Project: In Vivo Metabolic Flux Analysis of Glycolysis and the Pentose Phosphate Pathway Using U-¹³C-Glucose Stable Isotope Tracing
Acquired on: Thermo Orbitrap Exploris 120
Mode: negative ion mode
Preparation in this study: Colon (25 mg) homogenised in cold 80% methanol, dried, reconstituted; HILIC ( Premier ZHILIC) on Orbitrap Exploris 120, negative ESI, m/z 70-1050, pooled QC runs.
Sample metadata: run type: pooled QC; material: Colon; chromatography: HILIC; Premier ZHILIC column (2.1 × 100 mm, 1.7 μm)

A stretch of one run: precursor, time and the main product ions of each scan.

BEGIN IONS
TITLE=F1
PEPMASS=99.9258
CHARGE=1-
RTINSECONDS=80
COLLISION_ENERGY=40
99.9258 100
END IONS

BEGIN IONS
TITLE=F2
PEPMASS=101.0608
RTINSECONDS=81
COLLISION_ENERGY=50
99.9267 6
100.9261 38
100.9336 21
100.9462 100
100.9611 17
101.0607 64
END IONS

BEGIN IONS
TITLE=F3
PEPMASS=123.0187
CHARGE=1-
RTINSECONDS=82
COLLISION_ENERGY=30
69.0351 12
76.2530 14
79.9572 100
96.0455 42
END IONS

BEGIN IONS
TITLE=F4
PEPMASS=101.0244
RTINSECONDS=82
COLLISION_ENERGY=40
84.0993 100
END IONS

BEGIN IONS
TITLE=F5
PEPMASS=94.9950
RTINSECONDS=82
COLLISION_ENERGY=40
76.9699 16
79.9577 4
94.9950 100
END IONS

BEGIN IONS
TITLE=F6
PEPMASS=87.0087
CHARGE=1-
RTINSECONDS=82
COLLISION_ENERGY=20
68.5684 15
76.4315 12
87.0091 100
END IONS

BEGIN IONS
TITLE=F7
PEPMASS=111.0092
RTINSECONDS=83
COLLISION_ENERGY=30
80.9647 31
83.0137 49
83.0334 100
95.9345 81
END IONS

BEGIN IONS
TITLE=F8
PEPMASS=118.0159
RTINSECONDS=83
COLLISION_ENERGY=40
100.9259 100
118.0157 14
END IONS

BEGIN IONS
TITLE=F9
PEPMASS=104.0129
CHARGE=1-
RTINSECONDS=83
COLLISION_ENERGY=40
103.3986 5
104.0128 100
END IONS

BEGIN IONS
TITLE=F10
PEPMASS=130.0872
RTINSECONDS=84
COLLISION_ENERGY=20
72.0274 6
130.0873 100
END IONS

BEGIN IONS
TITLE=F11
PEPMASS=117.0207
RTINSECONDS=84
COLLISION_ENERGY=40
99.9258 100
117.0203 5
END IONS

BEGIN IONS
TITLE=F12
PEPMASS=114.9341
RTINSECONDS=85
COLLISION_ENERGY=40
84.9386 1
97.9314 21
99.9260 2
114.9342 100
END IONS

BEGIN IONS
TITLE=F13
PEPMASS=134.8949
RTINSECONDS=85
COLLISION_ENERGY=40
65.0145 5
92.0254 100
END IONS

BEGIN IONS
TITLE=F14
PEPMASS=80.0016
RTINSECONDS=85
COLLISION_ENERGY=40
57.0534 2
63.9057 2
80.0017 100
END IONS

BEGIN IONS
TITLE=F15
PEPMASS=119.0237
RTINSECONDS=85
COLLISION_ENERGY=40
66.0097 22
76.9700 17
92.0133 4
93.0210 8
99.9258 11
101.9237 100
END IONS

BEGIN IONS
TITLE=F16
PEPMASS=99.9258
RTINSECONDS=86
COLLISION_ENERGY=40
52.4648 1
99.9258 100
END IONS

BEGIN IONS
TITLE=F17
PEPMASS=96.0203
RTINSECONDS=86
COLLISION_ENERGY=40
96.0204 100
END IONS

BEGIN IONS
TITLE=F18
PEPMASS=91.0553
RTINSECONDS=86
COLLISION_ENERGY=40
50.3179 50
60.7941 47
91.0557 100
END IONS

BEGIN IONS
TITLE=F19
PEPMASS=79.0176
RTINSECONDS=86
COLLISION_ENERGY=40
52.1095 10
79.0177 100
END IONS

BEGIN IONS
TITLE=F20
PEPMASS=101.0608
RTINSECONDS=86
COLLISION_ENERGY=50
100.9261 51
100.9339 19
100.9460 73
100.9611 20
101.0608 100
END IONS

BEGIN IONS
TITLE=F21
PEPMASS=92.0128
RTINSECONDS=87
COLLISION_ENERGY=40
57.9732 4
65.0145 100
66.0098 16
END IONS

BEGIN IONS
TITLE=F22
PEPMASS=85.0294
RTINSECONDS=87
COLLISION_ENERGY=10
57.9934 9
85.0296 100
END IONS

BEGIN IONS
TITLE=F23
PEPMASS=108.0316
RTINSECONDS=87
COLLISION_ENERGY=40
53.9210 18
66.0100 100
75.9285 16
108.0317 92
END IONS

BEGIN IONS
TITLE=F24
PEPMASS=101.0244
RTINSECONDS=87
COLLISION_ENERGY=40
57.0343 11
101.0245 100
END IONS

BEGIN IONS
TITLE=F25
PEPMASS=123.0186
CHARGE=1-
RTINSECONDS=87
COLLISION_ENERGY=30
74.2753 13
79.9574 100
92.8085 11
END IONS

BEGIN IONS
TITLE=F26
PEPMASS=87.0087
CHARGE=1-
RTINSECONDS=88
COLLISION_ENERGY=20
69.0808 23
87.0091 100
END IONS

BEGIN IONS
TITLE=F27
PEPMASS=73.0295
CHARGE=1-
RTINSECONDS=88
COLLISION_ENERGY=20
54.5846 100
END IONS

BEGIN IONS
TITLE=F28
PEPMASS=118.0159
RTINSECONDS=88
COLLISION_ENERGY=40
100.9260 100
118.0158 4
END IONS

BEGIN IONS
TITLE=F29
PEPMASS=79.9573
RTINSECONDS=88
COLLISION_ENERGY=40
51.0641 5
57.3266 4
57.3403 4
59.0565 5
64.5960 4
79.9574 100
END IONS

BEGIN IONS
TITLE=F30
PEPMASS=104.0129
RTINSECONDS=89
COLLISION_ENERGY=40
62.2507 5
104.0129 100
END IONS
